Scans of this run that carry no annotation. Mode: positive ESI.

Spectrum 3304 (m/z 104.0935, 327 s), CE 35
60.0804 100
58.0648 29
59.0726 5

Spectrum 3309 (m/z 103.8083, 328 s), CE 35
60.0804 100
58.0648 28
59.0726 7

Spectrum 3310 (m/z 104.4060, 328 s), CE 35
60.0804 100
58.0648 25
59.0726 6

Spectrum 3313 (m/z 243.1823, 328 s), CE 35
104.1065 100

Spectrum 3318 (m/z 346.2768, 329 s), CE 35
93.0361 100
304.2297 86
117.0727 62
75.0256 46
88.0345 32
109.8909 32
184.8092 31
118.9863 30
197.8685 27

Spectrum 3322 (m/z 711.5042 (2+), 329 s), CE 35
173.4644 100
133.0853 96
173.4547 44
177.1117 21
629.9313 19
280.0345 18
405.7866 18
1116.3530 18
758.1992 17
1026.8834 16

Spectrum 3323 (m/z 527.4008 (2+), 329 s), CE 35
173.4610 100
133.0851 73
384.2353 31
177.1113 30
221.1370 23
547.3300 17
353.2161 12
403.6019 11
201.7960 11
392.7449 11

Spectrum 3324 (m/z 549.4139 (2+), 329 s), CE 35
133.0851 100
177.1113 62
406.2469 28
173.4604 26
860.6611 22
221.1369 20
415.2627 15
334.8224 13
402.5969 12
199.1239 12

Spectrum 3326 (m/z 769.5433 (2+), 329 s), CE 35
133.0852 100
177.1113 50
769.5453 31
221.1372 29
173.4632 23
147.3572 22
147.3762 17
147.3475 17
147.3667 15
761.5281 15

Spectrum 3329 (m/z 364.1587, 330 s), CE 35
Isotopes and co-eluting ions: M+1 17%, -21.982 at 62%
364.1581 100
208.1044 4
81.0466 3
120.0802 3
346.1476 3

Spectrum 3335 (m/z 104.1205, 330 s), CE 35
60.0804 100
58.0648 31
59.0726 6

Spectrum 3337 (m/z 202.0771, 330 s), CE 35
202.0770 100
145.1355 3
63.0512 3
67.9321 3
71.9420 3

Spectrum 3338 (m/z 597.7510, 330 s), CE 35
89.0591 100
133.0853 75
330.7206 36
98.9088 33
415.8114 33
117.1422 32

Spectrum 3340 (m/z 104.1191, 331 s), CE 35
60.0804 100
58.0648 25
59.0726 6

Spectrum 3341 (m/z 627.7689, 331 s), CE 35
192.9160 100
274.3406 92
79.0503 92
364.2745 86
288.7314 85
181.1396 84

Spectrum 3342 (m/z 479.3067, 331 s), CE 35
89.0592 100
133.0855 65
87.0437 43
316.7538 38
332.6787 37
343.0328 36

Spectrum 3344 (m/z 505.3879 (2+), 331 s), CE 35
133.0852 100
177.1114 46
147.3577 29
173.4653 28
147.3469 27
173.4574 24
147.3677 24
147.3763 21
163.5634 21
247.7950 20

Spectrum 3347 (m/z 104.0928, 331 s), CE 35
60.0804 100
58.0648 27
59.0726 6

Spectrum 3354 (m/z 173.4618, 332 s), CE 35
64.9407 100
96.9007 93
134.0197 92
134.8560 92

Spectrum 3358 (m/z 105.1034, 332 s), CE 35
61.0838 100
60.0804 70
59.0682 28
58.0648 18

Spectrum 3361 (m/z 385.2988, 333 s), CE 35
324.3253 100
109.8522 29
91.0734 28
241.1842 26
222.1647 26
286.2344 25
300.2702 24
79.0745 24
99.1312 22

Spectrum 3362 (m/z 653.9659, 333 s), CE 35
401.8710 100
475.4716 96
84.0807 84
413.8834 80
87.0024 73

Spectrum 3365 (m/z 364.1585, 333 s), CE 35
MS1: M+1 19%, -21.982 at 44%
364.1581 100
208.1049 5
319.1368 5
66.9494 2

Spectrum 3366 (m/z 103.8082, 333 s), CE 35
60.0804 100
58.0648 27
59.0726 6

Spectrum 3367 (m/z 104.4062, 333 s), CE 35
60.0804 100
58.0648 53
59.0726 8

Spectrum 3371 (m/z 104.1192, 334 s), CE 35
60.0804 100
58.0648 27
59.0726 6

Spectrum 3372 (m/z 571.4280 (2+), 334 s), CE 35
173.4576 100
133.0852 80
173.4669 29
177.1116 28
221.1374 21
563.4170 14
359.9869 12
838.0181 12
283.1710 12
628.2341 11

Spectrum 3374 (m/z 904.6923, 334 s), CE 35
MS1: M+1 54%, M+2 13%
133.0851 100
568.2385 81
221.1373 76
159.0394 61
133.9174 52

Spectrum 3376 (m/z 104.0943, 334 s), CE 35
60.0804 100
58.0648 35
59.0726 7

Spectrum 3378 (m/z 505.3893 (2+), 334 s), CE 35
173.4582 100
133.0853 61
362.7224 16
177.1112 15
362.2204 11
944.1823 10
102.0669 10
264.5355 9
450.8745 9
268.6724 8

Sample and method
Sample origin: Homo sapiens
Acquired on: Obitrap ID-X Tribrid
Time: 2-10 days (fresh, pre-placement)
Decomposition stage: Fresh
Clinical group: deceased body donor
Material: tibial bone
Method: HILIC, positive ESI, metabolomics
Study: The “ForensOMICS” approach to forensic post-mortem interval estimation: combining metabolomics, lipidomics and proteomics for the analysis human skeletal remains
